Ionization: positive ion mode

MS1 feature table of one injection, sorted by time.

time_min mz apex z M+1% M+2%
15.99 646.625 4.1e1 - - -
15.99 621.611 3.3e1 - - -
15.99 507.467 1.9e1 - - -
16.00 638.643 5.1e1 - - -
16.00 579.553 4.3e1 - - -
16.00 690.677 3.8e1 - - -
16.00 595.592 3.7e1 - - -
16.00 530.449 1.7e1 - - -
16.00 101.008 1.1e1 - - -
16.01 652.661 4.6e1 - - -
16.01 140.998 4.0e1 - - -
16.01 585.506 1.7e1 - - -
16.01 149.026 1.1e1 - - -
16.01 472.489 8.6e0 - - -
16.02 610.606 5.2e1 - - -
16.02 512.506 3.7e1 - - -
16.02 339.352 2.2e1 - - -
16.02 721.738 1.7e1 - - -
16.02 928.235 1.6e1 - - -
16.03 595.576 3.2e1 - - -
16.03 584.593 2.2e1 - - -
16.03 102.125 2.0e1 - - -
16.03 702.524 1.5e1 - - -
16.03 422.367 9.6e0 - - -
16.03 602.553 4.5e1 - - -
16.03 658.617 3.9e1 - - -
16.03 510.497 3.7e1 - - -
16.03 111.521 3.7e1 - - -
16.03 413.273 2.9e1 - - -
16.03 615.415 2.3e1 - - -
16.03 728.692 2.3e1 - - -
16.03 629.557 2.3e1 - - -
16.03 938.587 1.9e1 - - -
16.03 751.490 1.2e1 - - -
16.04 600.423 5.4e1 - - -
16.04 588.540 4.7e1 - - -
16.04 536.511 4.6e1 - - -
16.04 524.509 4.6e1 - - -
16.04 617.415 3.8e1 - - -
16.04 601.412 3.1e1 - - -
16.04 563.526 3.0e1 - - -
16.04 549.510 3.0e1 - - -
16.04 613.519 2.2e1 - - -
16.04 740.716 1.2e1 - - -
16.05 596.606 5.0e1 - - -
16.05 650.650 4.6e1 - - -
16.05 660.629 4.4e1 - - -
16.05 623.625 3.3e1 - - -
16.05 647.619 3.1e1 - - -
16.05 691.677 2.2e1 - - -
16.05 217.109 1.5e1 - - -
16.06 634.618 5.8e1 - - -
16.06 664.658 4.9e1 1 63 -
16.06 607.590 4.8e1 - - -
16.06 540.541 4.6e1 - - -
16.06 140.995 3.7e1 - - -
16.06 692.695 3.4e1 - - -
16.06 645.601 2.8e1 - - -
16.06 532.478 2.5e1 - - -
16.07 136.022 1.3e1 - - -
16.08 523.495 2.9e1 - - -
16.08 385.291 2.7e1 - - -
16.08 498.497 3.5e1 - - -
16.08 534.507 3.3e1 - - -
16.08 313.238 3.0e1 - - -
16.08 704.691 2.8e1 - - -
16.08 145.962 2.5e1 - - -
16.08 542.562 2.3e1 - - -
16.08 186.984 2.0e1 - - -
16.08 547.496 1.9e1 - - -
16.08 492.443 1.6e1 - - -
16.08 544.473 1.6e1 - - -
16.09 676.650 4.1e1 - - -
16.09 631.585 3.4e1 - - -
16.09 530.437 1.5e1 - - -
16.09 511.504 1.4e1 - - -
16.10 141.983 3.2e1 - - -
16.10 556.436 2.2e1 - - -
16.10 671.628 1.7e1 - - -
16.10 728.703 1.7e1 - - -
16.11 636.635 5.7e1 - - -
16.11 596.594 4.9e1 - - -
16.11 569.574 3.3e1 - - -
16.11 649.628 3.1e1 - - -
16.11 672.623 2.9e1 - - -
16.11 509.481 2.6e1 - - -
16.11 284.302 2.6e1 - - -
16.11 585.376 1.4e1 - - -
16.11 717.695 1.3e1 - - -
16.12 616.564 5.3e1 - - -
16.12 538.522 5.1e1 - - -
16.12 650.642 4.7e1 - - -
16.12 565.543 4.2e1 - - -
16.12 496.482 2.6e1 - - -
16.12 399.307 2.4e1 - - -
16.12 861.478 2.0e1 - - -
16.12 112.086 1.8e1 - - -
16.12 685.620 1.6e1 - - -
16.13 632.607 5.6e1 - - -
16.13 621.597 4.1e1 - - -
16.13 539.537 3.2e1 - - -
16.13 702.670 3.2e1 - - -
16.13 142.991 1.5e1 - - -
16.13 472.481 8.1e0 - - -
16.14 536.515 5.8e1 - - -
16.14 630.588 4.6e1 - - -
16.14 574.525 3.7e1 - - -
16.14 676.664 3.3e1 - - -
16.14 599.503 3.3e1 - - -
16.14 250.178 1.0e1 - - -
16.14 579.551 3.9e1 - - -
16.14 553.536 3.9e1 - - -
16.14 581.579 3.6e1 - - -
16.14 611.616 3.4e1 - - -
16.14 555.565 2.4e1 - - -
16.14 709.677 1.9e1 - - -
16.14 673.642 1.8e1 - - -
16.15 650.654 5.0e1 - - -
16.15 628.582 4.4e1 - - -
16.15 692.686 2.9e1 - - -
16.15 506.476 2.1e1 - - -
16.15 457.352 1.5e1 - - -
16.15 478.427 1.3e1 - - -
16.16 563.529 4.1e1 - - -
16.16 656.589 3.5e1 - - -
16.16 508.487 3.1e1 - - -
16.16 597.596 2.6e1 - - -
16.16 385.286 2.5e1 - - -
16.16 670.624 2.3e1 - - -
16.16 600.430 2.1e1 - - -
16.16 384.346 2.0e1 - - -
16.16 740.700 1.6e1 - - -
16.16 856.526 1.3e1 - - -
16.17 610.616 5.5e1 - - -
16.17 562.533 5.1e1 - - -
16.17 690.680 3.4e1 - - -
16.17 440.355 9.1e0 - - -
16.18 637.636 4.1e1 - - -
16.18 678.674 4.1e1 - - -
16.18 663.637 3.9e1 - - -
16.18 489.342 2.8e1 - - -
16.18 663.445 2.6e1 - - -
16.18 497.486 1.2e1 - - -
16.19 598.611 2.2e1 - - -
16.19 572.519 2.1e1 - - -
16.19 440.366 2.0e1 - - -
16.19 186.978 1.7e1 - - -
16.19 750.565 1.2e1 - - -
16.19 588.535 4.0e1 - - -
16.19 357.258 2.8e1 - - -
16.20 526.518 4.0e1 - - -
16.20 635.616 3.2e1 - - -
16.20 520.481 3.1e1 - - -
16.20 612.518 1.7e1 - - -
16.20 245.882 1.2e1 - - -
16.20 479.417 1.0e1 - - -
16.21 605.572 4.6e1 - - -
16.21 593.573 4.6e1 - - -
16.21 615.548 3.4e1 - - -
16.21 661.632 3.2e1 - - -
16.21 684.637 3.1e1 - - -
16.21 112.088 1.7e1 - - -
16.21 354.365 1.3e1 - - -
16.22 603.547 3.8e1 - - -
16.22 556.570 2.8e1 - - -
16.22 511.493 1.9e1 - - -
16.22 570.607 1.7e1 - - -
16.22 466.411 1.4e1 - - -
16.22 683.627 1.4e1 - - -
16.22 599.406 1.2e1 - - -
16.23 554.554 5.4e1 1 49 -
16.23 596.598 4.9e1 - - -
16.23 575.515 3.2e1 - - -
16.23 686.651 2.8e1 - - -
16.23 385.278 1.7e1 - - -
16.23 284.299 1.4e1 - - -
16.23 453.785 1.0e1 - - -
16.24 550.532 5.4e1 - - -
16.24 319.291 3.5e1 - - -
16.24 512.517 3.5e1 - - -
16.24 413.272 2.4e1 - - -
16.24 250.179 1.7e1 - - -
16.24 478.446 1.0e1 - - -
16.24 102.074 8.1e0 - - -
16.25 674.646 4.9e1 - - -
16.25 617.567 4.0e1 - - -
16.25 678.681 3.7e1 - - -
16.25 553.547 3.2e1 - - -
16.25 563.512 3.1e1 - - -
16.25 537.508 2.7e1 - - -
16.25 528.424 1.7e1 - - -
16.25 136.019 1.4e1 - - -
16.25 394.348 1.1e1 - - -
16.25 648.632 5.7e1 - - -
16.25 647.619 3.1e1 - - -
16.25 508.477 2.9e1 - - -
16.25 573.502 2.6e1 - - -
16.25 512.401 1.5e1 - - -
16.25 669.618 1.4e1 - - -
16.25 883.449 1.1e1 - - -
